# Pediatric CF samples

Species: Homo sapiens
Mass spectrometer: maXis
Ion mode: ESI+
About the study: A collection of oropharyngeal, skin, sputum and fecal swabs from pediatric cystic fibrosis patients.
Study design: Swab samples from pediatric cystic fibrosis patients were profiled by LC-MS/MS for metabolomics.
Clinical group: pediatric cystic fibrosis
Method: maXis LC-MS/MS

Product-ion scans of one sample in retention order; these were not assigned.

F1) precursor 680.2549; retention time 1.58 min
337.103 541
338.105 147
365.135 999
366.139 200
367.141 48

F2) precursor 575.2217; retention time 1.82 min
142.932 56
163.022 87
207.131 61
261.106 518
319.028 58
333.246 59
337.101 517
338.101 160
344.067 70
365.134 999
366.138 237
367.145 52
434.114 54
443.058 83

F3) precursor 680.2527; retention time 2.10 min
337.103 371
338.107 72
365.135 999
366.137 305

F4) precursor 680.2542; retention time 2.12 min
243.094 26
337.102 535
338.108 105
365.134 999
366.138 191
367.144 44

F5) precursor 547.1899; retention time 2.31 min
222.085 52
233.074 126
234.076 36
239.121 37
281.026 33
305.975 32
334.896 38
337.102 999
338.104 385
339.100 31
348.202 32
362.226 31
389.092 35

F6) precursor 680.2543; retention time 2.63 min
337.103 498
338.102 125
365.133 999
366.136 225
367.138 29

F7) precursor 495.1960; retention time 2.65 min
149.056 93
154.052 45
163.067 49
179.016 48
181.060 39
185.081 81
211.060 35
240.997 49
247.089 71
258.074 48
299.976 44
305.014 43
314.975 44
323.029 39
336.990 55
337.101 999
337.301 65
338.107 109
339.107 104
347.007 75
354.091 48
378.981 44
379.077 73
395.481 38
401.922 36
407.051 39
412.792 40
422.958 43

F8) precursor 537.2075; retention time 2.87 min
105.034 39
139.031 23
151.033 23
161.059 21
216.983 21
223.086 84
225.108 116
239.055 22
255.042 21
262.081 26
267.070 25
273.197 26
279.068 33
279.116 21
289.997 24
305.117 24
309.131 26
316.099 26
326.077 25
337.103 999
338.104 218
338.220 22
339.105 27
389.080 25
427.481 29
453.348 27
481.098 21
500.051 29

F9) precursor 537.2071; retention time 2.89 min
137.059 28
149.056 65
180.073 37
185.076 25
189.036 27
216.902 26
223.094 29
225.107 129
226.114 24
242.085 27
257.068 37
286.088 24
301.127 26
302.131 26
309.125 31
311.082 34
331.089 37
337.103 999
338.104 122
361.102 31
365.133 24
366.145 51
381.040 46
399.067 26
417.078 28
461.293 27
481.077 26
521.162 25

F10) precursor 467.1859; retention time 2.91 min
98.972 88
123.037 88
141.056 77
144.078 93
149.062 114
171.117 87
181.045 85
183.030 85
203.142 86
212.987 89
216.104 76
224.027 84
227.128 76
251.121 104
264.163 92
272.063 90
293.165 76
301.097 91
309.032 91
323.130 207
325.116 88
341.066 80
347.133 135
365.141 177
383.134 89
427.243 85
449.132 77
467.184 999

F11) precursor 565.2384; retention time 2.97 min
97.023 35
133.086 33
170.061 41
185.079 38
201.002 32
223.102 39
233.080 43
249.107 36
251.089 91
251.121 999
252.130 67
297.133 31
301.056 42
303.076 52
307.021 35
337.105 267
338.099 71
339.104 36
341.136 32
364.982 33
365.136 190
366.136 36
366.950 31
403.130 40
407.126 32
419.917 33
549.163 41
563.276 34

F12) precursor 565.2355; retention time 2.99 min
101.002 26
139.033 33
142.933 28
149.062 28
177.116 28
185.076 28
201.048 24
243.104 28
250.111 30
251.124 999
251.162 45
252.125 283
253.133 80
257.034 27
259.057 28
270.979 29
337.104 195
338.109 50
344.922 24
348.099 23
363.171 27
365.137 114
366.134 41
381.134 24
403.092 36
415.143 26
435.100 26
519.142 28

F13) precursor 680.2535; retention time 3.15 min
337.102 510
338.106 68
365.133 999
366.138 227
367.142 47

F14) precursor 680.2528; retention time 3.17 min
337.102 463
338.104 72
365.133 999
366.137 250
367.138 32

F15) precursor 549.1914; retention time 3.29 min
136.111 44
163.057 43
171.057 37
189.051 50
190.048 42
191.019 32
219.063 39
233.076 106
238.975 38
261.105 49
267.144 69
281.129 46
282.092 32
291.111 35
307.117 56
308.145 38
321.128 46
325.132 36
334.727 38
337.101 999
337.192 35
338.109 331
339.079 35
339.113 130
372.146 33
382.432 33
387.133 101
549.188 116

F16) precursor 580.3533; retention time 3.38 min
149.056 77
153.024 64
167.066 55
169.046 64
177.089 54
183.191 51
204.041 53
207.096 92
249.109 73
263.086 55
265.099 113
265.141 655
267.154 669
268.156 125
269.169 85
279.074 69
289.038 49
305.090 71
321.120 58
333.058 59
335.052 51
337.104 999
338.109 126
365.013 47
365.135 237
385.036 56
459.137 50
523.263 52

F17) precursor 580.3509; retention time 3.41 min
97.061 26
167.067 60
168.073 27
173.060 27
205.082 56
209.111 65
219.109 25
233.079 42
249.060 58
249.099 29
263.117 28
265.104 27
265.138 90
267.155 421
268.158 91
283.153 25
293.106 25
311.990 25
325.095 26
329.687 25
337.102 999
338.104 172
339.113 26
341.163 25
365.130 71
366.132 47
387.146 52
507.037 25

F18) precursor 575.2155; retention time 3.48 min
131.047 78
137.054 70
143.061 61
149.056 230
161.081 57
191.083 72
199.061 61
208.158 93
215.140 67
234.070 62
235.088 55
250.105 60
251.115 72
259.090 67
261.061 61
261.106 271
263.123 111
266.150 76
310.054 77
325.962 61
337.103 696
338.105 307
343.108 61
365.134 999
366.136 152
367.108 80
367.160 62
572.355 109

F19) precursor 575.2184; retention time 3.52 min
101.055 134
131.045 57
149.054 107
169.082 51
181.048 51
203.030 58
208.108 55
209.078 73
219.098 51
233.064 79
239.100 63
243.080 73
243.115 63
243.155 55
255.110 55
261.112 238
265.143 205
297.124 61
301.169 54
318.167 50
337.104 999
338.105 97
343.170 71
365.134 890
366.139 217
373.110 50
417.121 51
491.108 73

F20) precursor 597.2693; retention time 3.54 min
105.026 85
123.042 54
147.062 70
181.057 52
189.121 54
197.084 55
199.102 77
217.122 294
235.130 228
236.127 71
253.143 328
265.138 72
267.150 61
281.134 94
283.120 72
283.150 113
285.133 57
301.098 96
310.091 59
311.180 78
337.101 999
338.109 141
339.180 102
351.175 88
365.142 54
368.138 54
441.215 59
503.118 57

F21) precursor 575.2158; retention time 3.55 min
127.101 95
127.114 104
149.054 101
151.109 113
163.069 91
173.152 90
216.125 90
227.158 155
258.096 124
261.107 394
263.120 101
265.145 116
267.154 117
268.158 93
293.129 111
331.098 176
331.142 87
337.103 926
338.109 112
349.194 91
359.180 94
365.134 999
366.136 391
369.376 93
386.969 122
406.987 94
421.117 95
575.210 618

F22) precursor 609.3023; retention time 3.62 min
267.154 999
268.158 132
269.157 30
293.130 23
365.134 159
366.140 30

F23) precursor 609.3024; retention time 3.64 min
181.081 22
233.072 24
258.086 21
267.154 999
268.158 125
293.095 27
293.140 36
294.139 28
295.148 46
337.105 88
338.106 37
365.132 205
365.192 26
366.136 61

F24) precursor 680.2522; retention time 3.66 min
337.102 419
338.103 106
365.134 999
366.137 249
367.139 40

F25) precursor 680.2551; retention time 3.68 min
337.103 428
338.106 82
365.134 999
366.137 122
367.142 30

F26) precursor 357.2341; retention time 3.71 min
105.028 560
105.061 96
126.060 55
127.079 58
133.088 63
135.076 90
136.045 87
149.050 55
162.026 59
163.072 999
164.044 55
189.041 62
197.014 60
207.099 68
213.076 65
217.081 65
219.013 66
224.028 68
227.187 70
234.109 67
239.100 72
240.081 93
242.061 56
245.043 56
246.111 69
254.089 55
283.135 82
355.276 199

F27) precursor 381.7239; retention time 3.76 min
89.058 420
105.028 355
106.059 277
109.056 294
133.082 688
141.088 277
149.049 331
166.086 241
177.110 999
181.036 365
181.080 292
203.049 238
231.072 326
233.068 377
240.077 875
246.074 248
259.118 306
285.121 491
291.119 272
295.999 279
303.143 243
305.099 250
338.772 260
356.094 309
359.180 389
366.144 316
379.175 697
379.210 501

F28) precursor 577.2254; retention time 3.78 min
149.053 78
164.076 54
173.134 35
199.052 37
225.149 47
226.147 40
232.024 36
233.080 55
247.095 57
261.108 122
263.126 85
265.137 999
266.136 72
267.153 58
267.202 35
269.136 36
292.118 38
297.103 38
307.150 56
335.146 35
337.102 900
338.110 212
339.117 38
339.215 49
365.135 399
366.137 132
466.722 39
577.223 755

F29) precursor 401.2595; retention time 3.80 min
89.053 467
124.077 331
133.083 999
167.066 333
177.107 811
196.081 216
215.018 267
217.079 232
229.083 360
231.099 267
233.079 193
240.102 188
243.087 211
245.047 245
247.088 259
252.066 197
263.046 186
277.098 204
279.097 360
285.850 226
309.103 230
315.086 202
330.110 549
331.106 199
353.111 194
365.777 202
383.151 549
399.306 226

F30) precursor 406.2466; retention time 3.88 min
149.969 57
165.131 45
176.042 48
191.097 50
192.073 64
193.160 54
195.015 51
200.956 63
205.127 54
209.084 50
217.083 45
219.047 52
227.057 54
230.102 49
247.119 51
256.054 44
261.125 54
263.080 97
263.130 55
272.148 999
273.150 190
274.323 50
279.125 49
325.137 44
347.171 45
355.122 49
369.025 48
404.179 49
